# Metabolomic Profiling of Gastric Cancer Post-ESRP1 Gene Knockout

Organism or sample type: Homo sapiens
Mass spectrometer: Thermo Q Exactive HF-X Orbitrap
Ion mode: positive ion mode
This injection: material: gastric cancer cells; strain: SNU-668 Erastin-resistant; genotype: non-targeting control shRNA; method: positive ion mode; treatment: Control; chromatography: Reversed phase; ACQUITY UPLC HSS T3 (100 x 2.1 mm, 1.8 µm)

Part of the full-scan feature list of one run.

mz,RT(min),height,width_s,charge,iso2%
95.0796,1.63,1.3e6,7,-,-
111.0806,1.63,8.5e5,13,-,-
219.1740,1.63,7.5e5,21,-,-
106.0732,1.63,1.1e7,6,1,10
82.0655,1.63,9.4e6,6,-,-
121.0648,1.63,7.9e6,22,-,-
193.0993,1.63,6.6e6,8,-,-
119.0856,1.63,3.7e6,14,-,-
105.0670,1.63,2.9e6,4,-,-
154.0908,1.63,2.8e6,8,-,-
97.0620,1.63,2.4e6,7,-,-
159.0136,1.63,2.0e6,47,-,-
136.0214,1.63,1.2e6,126,-,-
96.0557,1.63,8.4e5,7,-,-
296.1233,1.63,8.4e5,7,-,-
209.0731,1.64,2.5e6,8,-,-
94.0734,1.64,1.6e6,8,-,-
153.0846,1.64,1.0e6,8,-,-
151.0751,1.64,9.7e5,10,-,-
92.0577,1.64,8.0e5,16,-,-
170.1111,1.65,9.6e6,8,-,-
112.0806,1.65,4.2e6,8,-,-
141.9584,1.65,2.1e6,58,-,-
136.0803,1.65,1.5e6,7,-,-
239.0920,1.65,1.3e6,7,-,-
176.9995,1.65,7.6e5,22,-,-
135.0741,1.66,4.0e6,8,-,-
166.1277,1.66,2.6e6,4,-,-
166.0687,1.66,1.7e6,5,-,-
215.0812,1.66,9.5e5,11,-,-
333.1759,1.66,8.3e5,10,-,-
96.0860,1.66,8.1e5,6,-,-
280.1618,1.66,8.0e5,117,-,-
102.0466,1.67,2.7e6,9,-,-
121.0778,1.67,2.0e6,8,-,-
111.0744,1.67,1.9e6,7,-,-
173.1214,1.67,1.6e6,8,-,-
99.0745,1.67,1.4e6,6,-,-
131.0490,1.67,1.1e7,10,-,-
119.0730,1.67,2.4e6,10,-,-
172.1142,1.67,1.8e6,7,-,-
166.0726,1.67,1.7e6,7,-,-
123.0996,1.67,1.2e6,8,-,-
331.1641,1.67,9.8e5,5,-,-
126.1093,1.67,8.5e5,9,-,-
107.0493,1.68,9.4e6,6,1,-
79.0546,1.68,2.5e6,9,-,-
153.1272,1.68,1.2e6,80,-,-
336.1954,1.68,8.5e5,7,-,-
148.0755,1.68,7.4e5,7,-,-
77.0392,1.69,1.5e6,3,-,-
136.9530,1.69,8.7e5,14,-,-
110.0088,1.70,8.1e6,8,-,-
73.0473,1.70,5.3e6,100,-,-
163.1115,1.70,2.1e6,16,-,-
96.0528,1.70,1.0e6,5,-,-
355.0690,1.70,9.8e5,60,-,-
99.0443,1.70,8.1e5,12,-,-
188.0679,1.70,1.2e7,9,1,-
149.0595,1.70,7.7e6,9,1,-
105.0701,1.70,1.6e6,14,-,-
146.0296,1.70,1.4e6,28,-,-
106.0043,1.70,1.3e6,45,-,-
122.0681,1.70,1.1e6,21,-,-
362.1546,1.70,8.4e5,9,-,-
165.5223,1.70,7.8e5,3,-,-
204.0418,1.71,5.6e6,9,-,-
104.0578,1.71,4.9e6,11,-,-
93.0702,1.71,4.4e6,11,-,-
167.0829,1.71,3.8e6,9,-,-
234.0606,1.71,2.9e6,10,-,-
302.1240,1.71,2.2e6,10,-,-
179.1064,1.71,7.9e5,99,-,-
77.0393,1.72,1.5e6,4,-,-
132.0524,1.72,1.2e6,8,-,-
91.0545,1.73,9.9e6,10,-,-
118.0651,1.73,3.2e6,8,-,-
120.0707,1.73,1.1e6,4,-,-
121.0648,1.74,8.7e6,3,-,-
210.0498,1.74,2.2e6,10,-,-
122.0875,1.74,1.7e6,11,-,-
120.0890,1.74,1.1e6,7,-,-
226.0235,1.74,1.1e6,6,-,-
120.1058,1.74,3.0e6,3,-,-
251.1636,1.74,1.3e6,62,-,-
166.1046,1.74,1.3e6,8,-,-
137.1323,1.74,1.2e6,42,-,-
143.9966,1.74,8.7e5,11,-,-
309.2028,1.74,8.4e5,11,-,-
132.9981,1.74,8.2e5,26,-,-
91.0577,1.75,7.0e6,2,-,-
82.0655,1.76,9.5e6,3,-,-
102.9705,1.76,1.3e6,50,-,-
221.1532,1.77,1.1e6,90,-,-
136.0756,1.78,8.3e5,10,-,-
82.0656,1.79,1.0e7,2,-,-
84.9601,1.79,1.4e6,55,-,-
105.0035,1.80,8.0e6,49,-,-
107.0010,1.80,1.7e6,43,-,-
118.0864,1.81,8.2e6,43,-,-
175.0014,1.81,7.7e6,28,-,-
82.5375,1.81,5.6e6,13,-,-
97.0079,1.81,7.6e5,60,-,-
103.1120,1.81,8.2e6,2,-,-
166.0483,1.81,1.3e6,5,-,-
149.0476,1.81,1.1e6,27,-,-
123.0139,1.81,1.1e6,30,-,-
166.1275,1.82,1.3e6,4,-,-
120.0571,1.82,9.1e5,5,-,-
82.5375,1.84,6.5e6,2,-,-
249.1844,1.84,1.9e6,125,-,-
114.0735,1.84,7.6e6,5,1,-
86.9931,1.84,4.6e6,38,-,-
82.0656,1.86,9.7e6,5,-,-
91.0577,1.86,7.5e6,30,-,-
82.5375,1.86,6.3e6,3,-,-
161.0959,1.86,4.5e6,239,-,-
127.0389,1.86,1.8e6,109,-,-
132.0766,1.86,1.8e6,3,-,-
88.9906,1.86,8.8e5,45,-,-
119.0856,1.87,3.6e6,31,-,-
81.0703,1.87,2.2e6,41,-,-
145.1221,1.87,1.3e6,54,-,-
88.0761,1.88,6.9e6,1,-,-
145.0494,1.90,2.6e6,61,-,-
146.0296,1.91,1.1e6,2,-,-
82.0656,1.92,1.0e7,4,-,-
114.0915,1.92,4.4e6,65,-,-
95.0859,1.92,1.0e6,57,-,-
73.0653,1.92,3.2e6,18,-,-
134.0447,1.92,2.1e6,8,-,-
132.0766,1.92,1.7e6,2,-,-
88.0761,1.93,6.8e6,8,-,-
129.1273,1.93,1.2e6,124,-,-
82.5377,1.94,7.3e6,3,-,-
90.0553,1.94,3.4e6,11,-,-
98.9845,1.97,7.7e6,12,-,-
145.0344,1.97,1.6e6,58,-,-
82.5375,1.98,9.5e6,4,-,-
114.0735,1.98,8.1e6,8,-,-
132.0767,1.98,1.6e6,5,-,-
90.9481,1.98,8.9e5,40,-,-
224.1277,1.99,5.5e6,59,-,-
111.1170,1.99,2.6e6,265,-,-
222.1121,1.99,2.6e6,48,1,-
74.0605,1.99,2.6e6,18,-,-
130.0498,1.99,2.4e6,29,-,-
110.0089,1.99,7.3e6,9,-,-
114.0915,1.99,4.9e6,5,-,-
86.9934,2.00,3.4e6,3,-,-
128.0706,2.00,7.5e5,60,-,-
100.0246,2.02,3.6e6,19,-,-
88.0761,2.03,7.0e6,3,-,-
83.0379,2.03,1.7e6,3,-,-
82.0656,2.04,1.1e7,8,-,-
98.9845,2.04,6.6e6,11,-,-
132.0767,2.04,2.0e6,2,-,-
159.9690,2.04,1.2e6,81,-,-
82.5376,2.05,1.3e7,5,-,-
141.9585,2.05,2.6e6,60,-,-
362.1550,2.07,1.2e6,12,1,-
102.0916,2.07,6.2e6,4,-,-
79.0184,2.07,1.2e6,40,-,-
200.0401,2.07,8.2e5,28,-,-
138.0490,2.09,2.2e6,56,-,-
74.0605,2.10,2.7e6,52,-,-
95.0494,2.11,1.5e6,2,-,-
152.0566,2.11,8.2e5,13,-,-
182.1034,2.12,1.3e6,30,-,-
195.1229,2.12,8.1e5,15,-,-
82.0656,2.13,1.3e7,5,-,-
94.0454,2.14,6.7e6,9,-,-
110.0089,2.14,7.8e6,6,-,-
125.1121,2.14,5.4e6,13,-,-
100.0246,2.14,5.3e6,8,-,-
136.0756,2.14,9.6e5,14,-,-
94.5457,2.17,7.5e5,4,-,-
88.0761,2.17,6.7e6,12,-,-
95.0494,2.17,1.4e6,6,-,-
194.1173,2.18,1.7e6,27,-,-
113.9638,2.18,1.6e6,63,-,-
123.0404,2.19,3.4e6,10,-,-
419.1761,2.19,2.7e6,7,1,-
219.1335,2.19,1.5e6,7,-,-
102.0222,2.19,1.1e6,40,-,-
230.6288,2.19,9.0e5,5,-,-
110.0089,2.20,7.7e6,5,-,-
100.0246,2.20,6.5e6,12,-,-
136.0755,2.20,1.1e6,4,-,-
139.1116,2.21,1.3e6,96,-,-
84.0781,2.21,1.1e6,6,-,-
82.0656,2.23,1.2e7,6,-,-
250.0929,2.23,2.4e6,6,1,-
94.5457,2.23,1.3e6,5,-,-
91.0451,2.24,1.1e6,34,-,-
117.9906,2.24,8.0e5,47,-,-
212.1207,2.25,1.9e6,7,2,-
82.0656,2.25,1.2e7,2,-,-
82.0142,2.25,4.0e6,15,-,-
83.5363,2.25,3.7e6,13,-,-
95.0494,2.25,1.5e6,12,-,-
166.0724,2.25,8.0e5,6,-,-
295.1281,2.26,9.5e5,5,-,-
165.0545,2.26,8.1e5,32,-,-
102.0916,2.27,7.1e6,11,-,-
587.6181,2.28,1.5e6,4,3,-
82.0656,2.28,1.2e7,4,-,-
114.0915,2.28,6.9e6,15,-,-
441.2156,2.28,2.2e6,3,-,-
90.5262,2.29,3.4e6,43,-,-
440.9649,2.29,2.6e6,3,2,-
98.5124,2.29,1.2e6,29,-,-
70.0131,2.29,1.0e6,48,-,-
82.0143,2.30,4.5e6,4,-,-
272.1596,2.30,1.1e6,5,-,-
136.0756,2.30,1.1e6,6,-,-
114.0735,2.31,8.4e6,22,-,-
94.5460,2.31,1.5e6,6,-,-
101.0254,2.31,1.0e6,25,-,-
123.0404,2.32,4.3e6,8,1,-
381.7212,2.32,9.4e5,4,-,-
260.1600,2.32,7.5e5,9,-,-
94.0454,2.32,1.3e7,11,-,-
254.8165,2.32,1.5e6,4,3,-
346.5163,2.32,8.4e5,3,3,-
209.1261,2.33,1.2e6,6,-,-
544.9192,2.33,8.0e5,3,3,-
86.0970,2.34,5.5e6,3,-,-
351.5116,2.34,1.1e6,3,3,-
82.0656,2.35,1.2e7,2,-,-
473.9881,2.35,1.6e6,3,2,-
474.2389,2.35,1.3e6,3,2,-
355.6760,2.36,8.2e6,3,2,-
102.0917,2.36,7.8e6,3,-,-
110.0090,2.36,6.9e6,4,-,-
103.1120,2.36,4.5e6,4,-,-
386.5546,2.36,4.2e6,3,3,-
208.6466,2.36,1.9e6,4,2,-
85.0288,2.36,1.3e6,5,-,-
416.2856,2.36,8.3e5,3,-,-
278.8393,2.36,8.1e5,7,3,-
579.3287,2.36,7.6e5,3,2,-
295.1806,2.37,4.0e6,3,2,-
375.2593,2.37,7.5e5,3,-,-
589.3546,2.37,7.5e5,4,-,-
192.1380,2.37,7.4e5,4,-,-
344.5807,2.38,1.1e6,3,-,-
223.1073,2.39,1.0e7,3,1,-
114.0735,2.39,7.8e6,3,-,-
490.7116,2.39,3.1e6,3,2,-
346.1964,2.39,2.3e6,3,-,-
203.1387,2.39,1.6e6,6,-,-
355.5653,2.39,1.3e6,3,2,-
688.1555,2.39,9.6e5,3,-,-
237.1229,2.39,8.8e5,3,-,-
376.1705,2.39,7.6e5,4,-,-
110.0089,2.39,7.4e6,5,-,-
242.0994,2.39,3.3e6,4,-,-
655.6512,2.39,1.7e6,3,3,-
415.2215,2.39,1.4e6,2,3,-
142.0605,2.39,1.3e6,4,-,-
202.1071,2.39,1.3e6,5,-,-
151.0657,2.39,8.3e5,3,-,-
189.1231,2.40,5.5e6,5,1,-
176.0738,2.40,5.0e6,5,1,-
249.1263,2.40,1.6e6,3,-,-
196.0966,2.41,2.7e6,3,-,-
384.1867,2.42,6.3e6,3,2,-
320.1576,2.42,1.0e6,2,-,-
233.1494,2.43,1.4e6,4,-,-
394.1711,2.43,1.2e6,4,1,-
100.0760,2.43,2.3e6,9,-,-
452.1766,2.43,1.1e6,3,-,-
320.1958,2.43,7.9e5,4,-,-
103.1120,2.44,6.5e6,6,-,-
180.0877,2.44,2.1e6,7,-,-
312.1911,2.44,1.6e6,4,-,-
319.9454,2.44,1.5e6,3,-,-
488.7325,2.44,1.4e6,3,2,-
334.2005,2.44,1.1e6,3,2,-
347.1918,2.45,1.3e6,4,-,-
336.1545,2.45,1.0e6,4,-,-
195.1226,2.45,1.0e6,5,-,-
82.0656,2.46,1.4e7,6,-,-
110.0089,2.46,9.2e6,4,-,-
82.0143,2.46,4.1e6,4,-,-
201.1231,2.46,2.2e6,6,-,-
360.2119,2.46,1.0e6,2,-,-
217.1046,2.46,7.4e5,5,-,-
114.0735,2.47,8.1e6,6,-,-
100.0247,2.47,6.3e6,6,-,-
119.0856,2.47,2.2e6,6,-,-
261.1440,2.47,2.0e6,4,1,-
271.1759,2.47,2.0e6,3,2,-
317.1813,2.47,1.7e6,4,-,-
243.1336,2.47,1.5e6,4,-,-
125.1122,2.47,3.3e6,16,1,-
432.7005,2.47,1.8e6,2,-,-
310.8579,2.47,1.4e6,3,3,-
370.5394,2.49,4.4e6,6,3,-
384.1142,2.49,4.4e6,3,1,-
252.0723,2.49,1.6e6,3,-,-
527.2817,2.49,1.4e6,3,-,-
231.1699,2.49,1.2e6,4,-,-
373.2073,2.49,1.2e6,4,1,-
361.1708,2.49,1.1e6,4,-,-
389.2386,2.49,1.0e6,4,-,-
278.4071,2.49,9.8e5,6,-,-
103.1120,2.50,7.5e6,8,-,-
419.7053,2.50,4.2e6,3,2,-
278.1564,2.50,1.7e6,4,2,-
375.6785,2.50,2.1e6,2,2,-
304.1495,2.50,8.7e5,5,-,-
364.5356,2.50,8.7e5,5,-,-
123.0404,2.52,4.8e6,5,-,-
416.7231,2.52,2.6e6,3,2,-
346.6766,2.53,4.1e6,4,2,-
318.1657,2.53,2.3e6,4,2,-
334.1601,2.53,9.2e5,7,-,-
375.1872,2.54,1.2e7,3,2,-
100.0247,2.54,6.5e6,6,1,-
276.1800,2.54,6.3e6,4,1,-
344.1807,2.54,8.9e5,7,-,-
349.2010,2.54,8.2e5,3,3,-
129.0227,2.54,8.1e5,17,-,-
386.1717,2.54,7.7e5,2,2,-
409.2162,2.54,9.5e5,4,-,-
365.1915,2.54,8.9e5,2,-,-
246.1444,2.55,6.1e6,4,1,-
241.1542,2.55,1.8e6,9,-,-
270.1920,2.55,1.3e6,3,-,-
110.0089,2.56,9.3e6,6,-,-
114.0735,2.56,8.6e6,5,-,-
229.1542,2.56,4.6e6,11,1,-
337.1846,2.56,8.3e5,2,-,-
408.8815,2.57,1.0e6,4,-,-
330.1672,2.57,8.8e5,5,-,-
83.5364,2.58,4.1e6,18,-,-
120.0237,2.58,8.9e5,51,-,-
372.5547,2.58,7.8e5,5,3,-
84.0841,2.58,1.2e6,7,-,-
102.0342,2.58,1.2e6,36,-,-
358.1963,2.58,1.1e6,6,-,-
146.1174,2.59,7.5e6,4,1,-
280.1286,2.59,1.1e6,4,-,-
188.0765,2.59,1.1e6,15,-,-
394.1714,2.60,8.2e5,4,-,-
338.1337,2.61,1.3e6,4,-,-
272.2326,2.61,9.7e5,5,-,-
71.0296,2.62,1.4e6,39,-,-
102.0916,2.62,8.2e6,15,-,-
249.1569,2.62,2.6e6,5,1,-
308.6861,2.62,2.1e6,3,2,-
337.1496,2.62,1.4e6,3,-,-
74.0327,2.62,1.1e6,12,-,-
113.0599,2.62,8.6e5,71,-,-
211.0924,2.62,7.8e5,13,-,-
114.0735,2.63,9.2e6,2,-,-
123.0404,2.63,5.5e6,7,-,-
231.1699,2.63,1.4e6,4,-,-
101.0254,2.63,9.4e5,7,-,-
118.0863,2.64,4.3e6,9,-,-
223.1073,2.64,1.5e6,4,-,-
239.1484,2.64,9.0e5,5,-,-
163.1326,2.64,7.5e5,6,-,-
132.0806,2.65,6.2e6,2,-,-
330.2015,2.65,2.2e6,4,1,-
177.0908,2.65,1.2e6,60,-,-
186.0436,2.65,9.2e5,9,-,-
160.0817,2.65,7.7e5,18,-,-
169.0456,2.65,1.0e6,12,-,-
401.2255,2.65,8.2e5,2,-,-
130.0651,2.66,1.4e7,4,1,-
114.0735,2.66,9.3e6,8,-,-
170.0599,2.66,7.4e6,3,1,-
143.0727,2.66,4.0e6,3,-,-
273.0713,2.66,3.9e6,3,1,19
227.0786,2.66,3.2e6,6,-,-
365.1807,2.66,2.9e6,3,2,-
142.0650,2.66,2.6e6,3,-,-
221.0917,2.66,2.1e6,4,-,-
115.0543,2.66,2.1e6,3,-,-
206.0943,2.66,1.7e6,4,-,-
407.1701,2.66,1.2e6,2,-,-
409.1859,2.66,1.1e6,2,-,-
191.0945,2.66,9.2e5,12,-,-
171.0700,2.66,8.6e5,14,-,-
148.0508,2.66,8.6e5,17,-,-
189.0681,2.66,8.2e5,2,-,-
431.1549,2.66,8.0e5,2,-,-
203.0812,2.66,7.8e5,2,-,-
158.0837,2.66,7.5e5,2,-,-
160.0755,2.67,2.7e6,3,-,-
463.2272,2.67,2.0e6,4,-,-
394.7282,2.67,1.3e6,3,-,-
149.0477,2.67,1.2e6,12,-,-
157.0758,2.67,1.1e6,3,-,-
117.0699,2.67,8.9e5,3,-,-
133.0840,2.67,8.5e5,4,-,-
229.1178,2.67,7.6e5,4,-,-
